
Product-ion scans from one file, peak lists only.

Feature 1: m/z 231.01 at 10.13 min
149.98,9
159.97,11
185.95,38
231.01,100
